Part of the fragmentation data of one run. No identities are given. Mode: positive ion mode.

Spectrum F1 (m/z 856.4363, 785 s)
# mass | height
145.0604 | 8
163.0592 | 40
177.1845 | 5
243.2098 | 8
261.2143 | 22
291.0767 | 5
325.1134 | 16
335.2657 | 8
353.2671 | 100
354.2637 | 28
515.3106 | 6
516.3415 | 6
552.2978 | 6
837.9031 | 8

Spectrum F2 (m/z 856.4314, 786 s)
# mass | height
127.0401 | 7
145.0474 | 8
163.0607 | 51
243.2087 | 15
261.2196 | 26
325.1078 | 41
326.1079 | 8
335.2571 | 7
353.2671 | 100
354.2715 | 39
355.2719 | 7
423.2590 | 7
515.3092 | 17
516.3751 | 7

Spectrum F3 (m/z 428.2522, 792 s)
# mass | height
95.0495 | 60
113.0957 | 56
133.1010 | 22
175.1460 | 29
191.1425 | 64
201.1260 | 100
219.1365 | 42
231.1353 | 19
237.1512 | 20
255.1618 | 24
269.1851 | 20
297.1712 | 53
315.1909 | 34
375.2141 | 32

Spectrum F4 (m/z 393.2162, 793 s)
# mass | height
95.0487 | 15
119.0846 | 7
133.1002 | 10
175.1532 | 9
191.1459 | 17
201.1258 | 18
219.1392 | 21
237.1444 | 6
251.1618 | 8
255.1587 | 6
297.1761 | 16
315.1945 | 9
376.2607 | 100
377.2675 | 27

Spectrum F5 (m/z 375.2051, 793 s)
# mass | height
67.0522 | 38
83.0479 | 59
95.0493 | 100
95.0834 | 15
113.0960 | 13
119.0826 | 11
175.1499 | 13
191.1497 | 29
192.1521 | 15
201.1300 | 67
269.1953 | 12
297.1798 | 15
315.1920 | 44
375.2017 | 12

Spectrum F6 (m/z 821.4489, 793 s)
# mass | height
113.0949 | 13
175.1515 | 10
205.1550 | 8
297.1748 | 29
298.1793 | 10
309.1707 | 29
315.1885 | 28
316.2014 | 9
333.2030 | 20
357.2057 | 13
375.2156 | 100
376.2229 | 18
393.2270 | 44
394.2238 | 16

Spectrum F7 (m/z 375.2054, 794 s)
# mass | height
67.0536 | 32
83.0483 | 78
95.0485 | 100
95.0809 | 15
119.0837 | 13
173.1371 | 16
177.1311 | 11
191.1422 | 19
201.1258 | 75
209.1258 | 13
269.1911 | 19
297.1906 | 16
302.1842 | 15
315.1959 | 52

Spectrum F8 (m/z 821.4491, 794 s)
# mass | height
113.0980 | 16
175.1478 | 11
201.1278 | 12
255.1582 | 10
297.1729 | 53
298.1769 | 10
309.1691 | 23
315.1915 | 22
333.2009 | 21
357.2032 | 18
375.2168 | 100
376.2179 | 18
393.2270 | 41
394.2419 | 12

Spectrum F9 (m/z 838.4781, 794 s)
# mass | height
175.1435 | 9
297.1733 | 24
309.1671 | 10
315.1928 | 17
333.2048 | 24
357.2118 | 8
375.2167 | 64
376.2211 | 20
393.2268 | 100
394.2347 | 23
411.2361 | 72
412.2394 | 22
428.2628 | 62
429.2662 | 16

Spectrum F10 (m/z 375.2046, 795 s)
# mass | height
67.0530 | 17
83.0485 | 54
95.0492 | 100
95.0833 | 13
113.0964 | 10
119.0819 | 10
173.1313 | 13
191.1441 | 19
201.1260 | 68
202.1302 | 14
213.1300 | 10
241.1945 | 10
297.1857 | 9
315.1942 | 36

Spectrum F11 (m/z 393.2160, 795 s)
# mass | height
95.0486 | 55
119.0861 | 19
133.1015 | 29
175.1504 | 32
191.1433 | 70
201.1271 | 52
219.1351 | 50
237.1486 | 17
251.1728 | 17
255.1595 | 18
297.1708 | 51
315.1950 | 18
376.2576 | 100
377.2547 | 27

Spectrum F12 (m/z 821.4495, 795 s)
# mass | height
113.0951 | 28
175.1479 | 13
297.1760 | 48
298.1799 | 11
309.1706 | 22
315.1955 | 26
323.1872 | 7
333.2091 | 20
357.2078 | 15
375.2162 | 100
376.2199 | 26
393.2278 | 47
394.2196 | 15
394.2665 | 9

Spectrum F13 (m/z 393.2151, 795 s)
# mass | height
83.0476 | 14
95.0489 | 40
133.1009 | 26
173.1315 | 17
175.1514 | 27
191.1432 | 57
201.1249 | 45
209.1512 | 15
219.1390 | 53
220.1357 | 20
251.1654 | 13
255.1562 | 14
297.1711 | 59
376.2588 | 100

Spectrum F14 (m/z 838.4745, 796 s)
# mass | height
113.0973 | 7
297.1709 | 15
309.1688 | 13
315.1986 | 13
333.2081 | 19
357.2000 | 7
375.2165 | 50
376.2196 | 11
393.2252 | 100
394.2280 | 20
411.2391 | 77
412.2427 | 13
428.2605 | 37
429.2770 | 12

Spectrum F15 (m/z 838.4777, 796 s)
# mass | height
297.1747 | 18
298.1772 | 6
309.1739 | 16
315.1967 | 14
333.2032 | 13
375.2188 | 44
376.2188 | 11
393.2271 | 100
394.2278 | 28
395.2358 | 6
411.2370 | 63
412.2440 | 10
428.2625 | 36
429.2548 | 6

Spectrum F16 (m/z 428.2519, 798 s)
# mass | height
95.0490 | 79
113.0974 | 52
133.1043 | 17
175.1463 | 38
191.1429 | 74
201.1267 | 100
219.1375 | 36
231.1460 | 17
237.1485 | 31
297.1716 | 91
315.1931 | 48
316.1977 | 19
333.2067 | 17
375.2172 | 58

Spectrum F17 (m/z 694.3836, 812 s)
# mass | height
81.0669 | 7
121.0984 | 13
145.0509 | 10
149.1296 | 9
163.0587 | 26
164.0614 | 10
243.2105 | 24
261.2187 | 57
262.2335 | 18
279.2441 | 7
335.2526 | 24
336.2567 | 10
353.2639 | 100
354.2729 | 30

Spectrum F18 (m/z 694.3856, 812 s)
# mass | height
123.1221 | 10
162.1854 | 6
163.0650 | 14
163.1495 | 12
191.1403 | 7
243.2077 | 20
244.2276 | 7
261.2232 | 61
262.2251 | 14
335.2555 | 24
336.2592 | 6
353.2668 | 100
354.2737 | 19
355.2823 | 6

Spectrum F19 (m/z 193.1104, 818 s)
# mass | height
77.0398 | 14
79.0526 | 23
81.0676 | 18
83.0527 | 10
91.0545 | 41
93.0696 | 18
105.0695 | 100
107.0845 | 22
119.0841 | 16
123.0819 | 7
135.1169 | 7
147.1147 | 25
175.1113 | 15
178.0969 | 7

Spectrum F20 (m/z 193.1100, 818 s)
# mass | height
69.0694 | 15
77.0361 | 14
79.0550 | 14
81.0708 | 12
91.0536 | 30
93.0699 | 21
95.0901 | 9
103.0500 | 15
105.0694 | 100
107.0846 | 19
119.0841 | 46
131.0897 | 11
147.1156 | 26
175.1160 | 9

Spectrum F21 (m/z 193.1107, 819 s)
# mass | height
69.0696 | 8
77.0387 | 11
79.0534 | 23
81.0711 | 12
91.0545 | 21
93.0673 | 25
105.0696 | 100
106.0720 | 10
107.0835 | 18
119.0845 | 29
123.0873 | 8
132.0887 | 11
147.1140 | 20
175.1067 | 10

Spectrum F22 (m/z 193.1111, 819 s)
# mass | height
65.0369 | 7
79.0539 | 15
91.0536 | 17
93.0703 | 9
95.0466 | 7
105.0681 | 100
106.0732 | 14
107.0896 | 16
119.0834 | 30
123.0795 | 10
133.0719 | 7
146.1035 | 7
147.1142 | 17
178.0997 | 8

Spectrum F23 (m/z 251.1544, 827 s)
# mass | height
79.0537 | 7
81.0676 | 9
83.0816 | 4
85.0649 | 10
91.0543 | 4
95.0131 | 100
145.1037 | 5
151.0755 | 4
159.0761 | 5
205.1210 | 51

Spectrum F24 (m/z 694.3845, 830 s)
# mass | height
91.0409 | 6
145.0507 | 11
149.1365 | 6
161.1406 | 5
163.0607 | 41
163.1467 | 6
187.1437 | 6
243.2082 | 22
261.2197 | 91
262.2223 | 15
325.1093 | 6
335.2542 | 14
353.2693 | 100
354.2680 | 34

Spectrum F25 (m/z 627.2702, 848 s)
# mass | height
284.1588 | 5
409.2052 | 6
627.2772 | 100

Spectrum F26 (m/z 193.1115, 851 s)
# mass | height
67.0551 | 10
79.0539 | 19
81.0692 | 22
91.0557 | 25
93.0711 | 26
95.0946 | 8
103.0519 | 8
105.0703 | 100
106.0764 | 8
107.0877 | 18
119.0855 | 44
121.0999 | 8
147.1158 | 20
175.1150 | 8

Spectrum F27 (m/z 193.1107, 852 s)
# mass | height
69.0691 | 7
77.0405 | 10
79.0540 | 21
81.0698 | 24
91.0544 | 31
93.0707 | 10
103.0574 | 8
105.0703 | 100
107.0840 | 8
117.0691 | 11
119.0839 | 36
123.0846 | 8
147.1180 | 21
175.1107 | 11

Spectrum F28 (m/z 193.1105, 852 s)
# mass | height
77.0393 | 11
79.0550 | 18
81.0691 | 11
91.0551 | 27
93.0696 | 11
105.0697 | 100
107.0844 | 15
117.0736 | 7
119.0845 | 24
123.0807 | 6
132.0945 | 6
147.1160 | 14
175.1119 | 13
178.0983 | 6

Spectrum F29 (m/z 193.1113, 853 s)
# mass | height
77.0400 | 11
79.0537 | 24
81.0688 | 21
91.0546 | 22
93.0703 | 17
103.0519 | 7
105.0702 | 100
106.0723 | 9
107.0861 | 12
119.0848 | 35
123.0827 | 8
147.1181 | 17
175.1121 | 10
178.0981 | 7

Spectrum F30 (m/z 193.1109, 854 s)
# mass | height
69.0716 | 7
77.0401 | 8
79.0531 | 14
81.0702 | 14
91.0540 | 29
93.0690 | 15
105.0690 | 100
106.0743 | 7
107.0843 | 11
117.0720 | 7
119.0851 | 31
147.1164 | 18
175.1140 | 8
177.0869 | 5

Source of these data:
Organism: Eremophila obovata
MS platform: micrOTOF-Q II
Setting: eremean
Material: leaf extract
Phylogenetic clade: h10
Title: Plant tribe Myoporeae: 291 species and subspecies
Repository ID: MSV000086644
